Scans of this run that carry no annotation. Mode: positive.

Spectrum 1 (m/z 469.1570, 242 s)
strong (>30%): 191.082 307.130 325.141
medium (5-30%): 289.118 308.136 326.147 331.136 397.139 415.146 433.157
weak (<5%): 81.034 109.028 120.088 192.082 271.105 271.117 290.128 308.123 332.126 332.138 349.150 371.166 391.179 397.157 416.164 433.179 451.155 451.167 451.185 452.184 452.282

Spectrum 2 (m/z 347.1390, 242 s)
strong (>30%): 289.164
medium (5-30%): 70.073 81.071 83.065 98.095 100.076 100.114 121.109 124.045 124.074 139.079 162.918 173.042 184.109 187.124 197.142 221.145 221.164 229.030 246.128 248.125 250.129 259.088 265.072 265.123 265.140 266.136 286.111 288.142 290.167 301.138 301.173 303.068 330.139 331.202 333.144

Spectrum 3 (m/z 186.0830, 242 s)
strong (>30%): 83.085 83.091 171.106
medium (5-30%): 55.053 55.056 86.022 86.027 91.060 103.055 104.046 115.056 116.054 116.063 117.063 128.059 129.068 130.074 130.086 131.081 140.053 143.073 143.089 144.055 144.095 145.098 156.079 157.083 170.089 170.102 172.102
weak (<5%): 77.037 87.007 91.053 118.071 129.047 141.075

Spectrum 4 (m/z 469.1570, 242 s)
strong (>30%): 191.083 307.128 325.141
medium (5-30%): 81.035 175.090 289.118 308.137 326.140 331.125 331.139 349.147 397.136 433.166
weak (<5%): 99.044 109.033 192.083 204.094 227.096 233.094 271.113 290.126 397.157 415.146 415.165 451.154 451.170 451.190

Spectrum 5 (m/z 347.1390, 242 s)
strong (>30%): 105.076 139.072 221.151 265.124 266.139 289.163 289.173
medium (5-30%): 95.087 98.075 106.024 115.020 121.101 124.052 136.026 139.087 145.090 149.064 149.101 169.090 187.083 196.070 215.075 216.084 222.148 229.095 231.053 238.184 243.086 246.200 248.129 248.165 262.134 294.195 320.197 330.112 331.184

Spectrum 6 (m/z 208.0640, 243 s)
strong (>30%): 84.960
medium (5-30%): 69.075 77.041 81.072 91.054 92.047 93.070 100.047 103.053 106.068 109.072 109.077 111.042 111.052 119.087 121.029 129.065 131.082 132.054 133.078 135.047 135.097 138.092 149.098 149.115 163.127 167.071 176.080 192.101
weak (<5%): 92.062 111.082 115.056 124.999 136.117 163.072 163.088

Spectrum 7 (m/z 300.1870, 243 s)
strong (>30%): 140.107 158.118 240.198
medium (5-30%): 95.086 119.084 137.098 182.119 218.139
weak (<5%): 91.057 97.071 98.103 109.106 112.110 114.097 141.093 150.143 154.122 157.141 159.117 159.128 182.150 183.069 198.063 200.133 206.161 218.089 219.137 241.134 241.206 254.091 255.173 267.282 282.025 282.047

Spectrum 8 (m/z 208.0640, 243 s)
strong (>30%): 84.960
medium (5-30%): 93.070 105.069 107.048 110.064 117.056 126.061 127.093 129.069 132.060 135.097 138.098 144.083 147.077 149.104 149.145 167.111
weak (<5%): 56.970 79.062 83.089 91.057 103.054 106.067 110.058 121.072 123.080 126.044 133.032 133.102 135.117 138.039 162.063 167.086 176.099 178.112 193.089

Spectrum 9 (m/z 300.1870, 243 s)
strong (>30%): 158.119 240.195
medium (5-30%): 95.085 112.111 140.106 140.114 141.114
weak (<5%): 83.083 83.092 91.053 93.071 93.076 95.092 100.119 109.102 123.079 137.090 137.098 154.120 159.125 173.073 182.120 190.167 218.133 218.143 219.119

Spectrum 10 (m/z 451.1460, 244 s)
strong (>30%): 191.082
medium (5-30%): 109.030 175.086 192.092 271.110 289.115 289.129 307.126 307.141 308.134 325.144 397.136
weak (<5%): 81.029 81.036 99.049 117.059 163.082 182.119 192.079 199.087 225.065 242.089 267.080 268.076 272.115 285.088 290.183 310.168 331.135 349.143 391.166 398.147 415.149 416.162 433.164

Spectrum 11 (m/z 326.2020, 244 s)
strong (>30%): 70.067 89.024 98.060 112.112 124.114 149.032 149.096 208.137 226.143 308.228
medium (5-30%): 83.089 89.060 111.078 119.088 123.081 133.102 141.035 145.098 147.121 151.115 163.116 166.129 190.120 191.082 191.092 191.104 191.116 192.089 208.129 208.148 238.182 244.094 244.153 268.066 281.149 290.216

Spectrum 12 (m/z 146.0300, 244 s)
strong (>30%): 91.055 117.058
medium (5-30%): 92.058 118.063 128.049
weak (<5%): 65.037 101.046 115.062 118.072 119.051 129.062 131.059

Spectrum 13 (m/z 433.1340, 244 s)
strong (>30%): 191.085
medium (5-30%): 108.042 114.094 127.039 135.051 143.090 175.097 191.121 192.086 201.101 205.112 209.091 215.074 217.073 223.080 229.116 243.124 252.062 270.082 271.064 271.104 272.228 285.144 289.114 289.127 305.159 307.132 308.132 316.052 316.118 354.214 379.258 390.313 398.154 415.381 433.134

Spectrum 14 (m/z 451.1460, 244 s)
strong (>30%): 191.082 307.133
medium (5-30%): 70.073 81.034 109.029 175.091 192.083 192.093 225.070 242.092 267.074 271.107 289.121 325.144 397.151
weak (<5%): 100.046 100.117 145.078 175.081 199.082 216.156 221.088 227.081 248.045 265.116 318.235 321.188 325.131 380.186 391.179 391.265 415.153 433.110 433.225 434.152 451.152

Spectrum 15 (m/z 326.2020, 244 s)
strong (>30%): 98.063 112.115 147.048 192.091 244.164
medium (5-30%): 70.065 81.040 89.022 91.060 96.059 98.102 111.055 114.974 119.087 122.101 124.114 131.086 133.987 147.039 147.107 154.034 166.123 180.109 191.088 208.131 208.143 224.146 225.120 226.086 227.119 244.155 267.103 281.048 291.215 308.213 326.198

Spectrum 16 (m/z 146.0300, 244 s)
strong (>30%): 91.054 117.058
medium (5-30%): 92.059 118.063
weak (<5%): 65.039 89.037 90.050 118.074 128.055 131.070

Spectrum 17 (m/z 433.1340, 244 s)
strong (>30%): 79.058 109.028 110.041 144.073 175.088 191.078 191.089 192.092 216.094 220.115 270.211 271.084 272.166 272.224 275.178 289.122 301.106 305.215 321.077 343.159 352.155 369.116 373.170 374.235 387.109 390.219 415.240 416.242 433.133
medium (5-30%): 81.032 107.085 120.080 209.100 224.061 241.107 271.186

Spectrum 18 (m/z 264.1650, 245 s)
strong (>30%): 103.055 131.050 182.117
medium (5-30%): 91.064 105.075 122.098 132.051 136.110 136.118 137.108 165.101 165.110 182.128 183.122 191.098 247.179 247.190
weak (<5%): 91.052 95.055 104.058 105.071 123.091 123.101 124.115 131.088 149.103 154.094 159.079 164.101 165.137 167.057 178.100 204.143 204.173 205.054 207.101

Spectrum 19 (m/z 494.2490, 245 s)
strong (>30%): 265.118 265.132 266.125 380.252 494.242
medium (5-30%): 184.077 186.104 221.095 246.133 250.089 251.150 258.141 265.158 307.987 308.152 343.124 349.189 353.189 366.236 368.111 381.264 393.225 402.177 406.245 433.162 436.233 437.230 448.149 449.232 451.126 451.164 463.219 472.919 476.194 477.158 477.256

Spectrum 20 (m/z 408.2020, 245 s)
strong (>30%): 134.047 226.077 226.144 263.189 280.195 283.075 330.167
medium (5-30%): 69.036 86.105 88.043 100.109 111.070 116.039 119.048 121.092 121.098 137.069 145.071 164.118 206.167 207.146 219.047 219.142 232.142 244.098 247.209 262.172 285.080 294.217 326.166 327.018 331.132 348.150 372.173 391.193 395.106

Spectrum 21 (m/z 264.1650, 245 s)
strong (>30%): 103.055 131.050 182.118
medium (5-30%): 105.070 122.097 136.084 137.103 137.110 164.113 165.102 183.120 204.178 247.185
weak (<5%): 77.037 77.042 93.071 96.071 104.058 105.080 119.093 131.086 132.048 136.074 136.116 148.068 149.057 154.093 159.058 164.069 164.096 165.074 176.109 183.082 224.064 230.164 246.149

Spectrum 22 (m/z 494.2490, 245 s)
strong (>30%): 209.091 265.122 265.133 266.125 380.249
medium (5-30%): 112.111 113.141 128.061 153.103 159.052 165.036 245.161 264.128 281.106 301.179 328.159 333.081 349.180 359.058 367.112 369.162 373.157 376.221 377.197 377.212 384.208 401.183 408.063 408.253 417.889 436.080 437.195 437.217 450.094 477.176 482.179

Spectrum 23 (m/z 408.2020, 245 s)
strong (>30%): 98.065 109.108 112.113 116.034 135.116 187.023 194.145 219.051 226.071 226.087 244.156 250.143 275.199 280.191 372.231 390.197
medium (5-30%): 88.041 120.081 131.079 134.045 139.077 147.040 159.121 190.049 199.112 206.158 234.104 238.190 263.185 267.181 280.157 326.160 364.202 364.251 382.252 391.173

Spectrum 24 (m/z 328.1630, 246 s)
strong (>30%): 200.108 246.114
medium (5-30%): 185.096 187.102 201.111 228.105 247.120 251.176
weak (<5%): 77.047 83.056 109.103 112.119 119.094 123.080 134.044 159.083 159.090 171.150 183.081 186.089 188.118 202.124 223.139 246.084 247.108 257.033 268.199 282.181

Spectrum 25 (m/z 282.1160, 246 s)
strong (>30%): 200.072
medium (5-30%): 83.087 112.114 125.098 145.105 156.081 182.068 201.071 224.200 225.202 264.232
weak (<5%): 69.033 106.078 112.109 122.095 123.079 124.010 124.113 125.105 134.094 154.065 166.151 166.159 166.170 179.155 182.058 182.160 201.087 208.179 239.069 239.152 247.222 264.161 264.197 265.233 267.053

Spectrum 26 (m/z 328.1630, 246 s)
strong (>30%): 200.108 246.114 251.176
medium (5-30%): 123.085 130.087 183.082 185.099 186.088 187.098 201.098 201.111 228.106 231.090 247.116 268.201
weak (<5%): 70.071 81.070 112.110 112.117 114.089 114.097 123.078 131.052 145.104 159.082 173.095 182.048 188.109 199.063 229.088 246.080 247.105 269.184 300.186 310.240 314.164

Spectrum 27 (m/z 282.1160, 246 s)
strong (>30%): 200.071 224.204
medium (5-30%): 107.087 125.099 154.065 166.158 172.094 182.061 201.078 247.182 264.231
weak (<5%): 100.073 112.117 121.031 123.079 124.120 126.091 128.066 153.091 162.137 166.167 172.073 179.163 181.069 182.153 185.091 187.115 195.069 200.129 225.201 225.213 264.164 265.185 265.196 265.241 267.055

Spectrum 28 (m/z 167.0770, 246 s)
strong (>30%): 77.037 79.056 81.069 91.054 127.054
medium (5-30%): 67.059 71.049 77.044 78.042 81.033 81.077 83.081 84.087 84.958 84.967 86.063 89.044 93.067 93.072 95.050 98.104 103.054 105.070 107.085 107.092 109.066 116.067 121.068 122.029 123.094 139.059 140.048 150.134 152.137 165.076 167.079

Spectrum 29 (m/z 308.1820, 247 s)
strong (>30%): 290.212
medium (5-30%): 123.078 123.087 163.112 168.137 186.151 226.126 255.177 272.203 273.198 291.217
weak (<5%): 91.056 93.073 105.070 111.083 112.117 123.119 145.097 148.122 160.132 161.073 168.108 173.101 175.113 180.136 186.140 198.146 249.133 249.159 251.096 262.212 262.224 273.175 273.188 290.176 308.182

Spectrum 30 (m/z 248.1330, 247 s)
strong (>30%): 112.112 120.082 120.088
medium (5-30%): 83.083 83.091 91.056 103.051 103.057 105.072 107.053 107.081 107.086 110.067 121.084 124.112 129.070 131.089 137.085 143.080 148.073 148.119 149.069 151.054 158.076 160.111 161.118 166.086 166.125 167.081 167.097 190.157 202.143 208.129 231.105
weak (<5%): 107.045 150.072

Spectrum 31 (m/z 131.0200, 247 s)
strong (>30%): 77.037 77.041 91.054 103.055 115.050 116.062
medium (5-30%): 65.041 78.044 90.053 92.066 102.043 104.058 115.061 117.058 128.051 129.068
weak (<5%): 51.023 92.060 102.048 105.071 105.079 122.962 127.049 128.058

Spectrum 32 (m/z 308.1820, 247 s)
strong (>30%): 290.211
medium (5-30%): 123.078 168.137 186.146 262.216 291.209 291.220
weak (<5%): 91.053 95.087 105.071 108.083 117.068 121.105 123.088 124.080 131.084 133.097 135.116 146.060 150.125 152.148 162.132 163.111 168.148 180.135 186.156 187.159 193.017 198.143 212.177 217.131 226.076 246.184 251.086 264.204 273.186

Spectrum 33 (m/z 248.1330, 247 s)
strong (>30%): 112.112 120.081
medium (5-30%): 83.085 91.056 103.056 106.072 107.051 112.122 121.083 124.114 131.048 131.055 148.074 166.090
weak (<5%): 79.055 91.050 104.057 111.054 113.123 117.067 117.076 118.068 119.082 119.089 135.044 142.079 151.105 162.090 164.080 166.054 166.062 166.119 166.126 190.094 203.156 217.171

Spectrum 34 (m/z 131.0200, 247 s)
strong (>30%): 77.039 91.057 115.057
medium (5-30%): 102.051 103.053 116.057
weak (<5%): 51.019 51.023 65.034 65.037 78.040 89.040 91.080 97.957 101.036 116.064 117.054 117.061 126.044 128.056 128.064 129.067 129.073

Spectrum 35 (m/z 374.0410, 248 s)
strong (>30%): 265.039 282.077 287.039
medium (5-30%): 220.043 232.045 243.065 250.014 254.055 259.048 264.030 264.041 267.050 269.069 270.021 270.037 280.091 283.077 283.090 284.095 287.027 302.039 302.055 303.055 328.068 343.064 359.046
weak (<5%): 206.025 261.137 272.068 292.177 295.079 296.037 297.095 298.100 300.086 330.073

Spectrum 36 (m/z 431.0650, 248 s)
strong (>30%): 206.027 241.048 241.058 242.061 268.059 268.069 273.023 280.059 314.043
medium (5-30%): 100.121 165.017 191.070 191.081 194.025 203.053 213.059 214.066 243.071 253.051 254.062 269.061 274.031 275.068 276.074 281.069 282.074 285.028 296.062 297.026 314.058 315.053 322.063 353.245 385.098 397.105 398.111

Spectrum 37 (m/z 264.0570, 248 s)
strong (>30%): 103.055 131.050
medium (5-30%): 104.061 122.097 122.105 132.055 182.118
weak (<5%): 77.037 106.065 107.075 123.100 137.105 137.113 165.107 204.171

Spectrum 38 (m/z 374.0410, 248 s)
strong (>30%): 265.042 282.077 287.037
medium (5-30%): 206.030 215.074 232.043 241.050 243.070 252.065 254.058 259.040 264.037 266.044 267.054 269.070 270.024 270.076 271.027 271.056 272.070 283.080 284.092 287.016 297.099 302.048 328.054 328.069 330.079 343.051 359.052
weak (<5%): 256.018 271.041 283.099 288.044 294.076 303.053

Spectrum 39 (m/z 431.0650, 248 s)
strong (>30%): 241.050 268.060 273.022 280.064 314.050
medium (5-30%): 179.023 206.027 209.055 213.055 242.055 242.068 243.070 244.070 252.066 253.054 257.061 269.064 269.080 281.061 282.076 283.090 285.017 285.029 288.027 299.037 315.050 315.063 322.066 339.130 350.162 385.098 397.107 413.173
weak (<5%): 282.088 303.736 398.112

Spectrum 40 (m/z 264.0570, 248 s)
strong (>30%): 103.055 131.049
medium (5-30%): 104.059 122.099 132.059 182.117
weak (<5%): 165.102 183.116

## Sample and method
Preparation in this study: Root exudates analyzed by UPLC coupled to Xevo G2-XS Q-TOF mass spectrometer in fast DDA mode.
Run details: run type: pooled QC
Dataset: CoverCrop RootExudates LCMS/MS DDA
Accession: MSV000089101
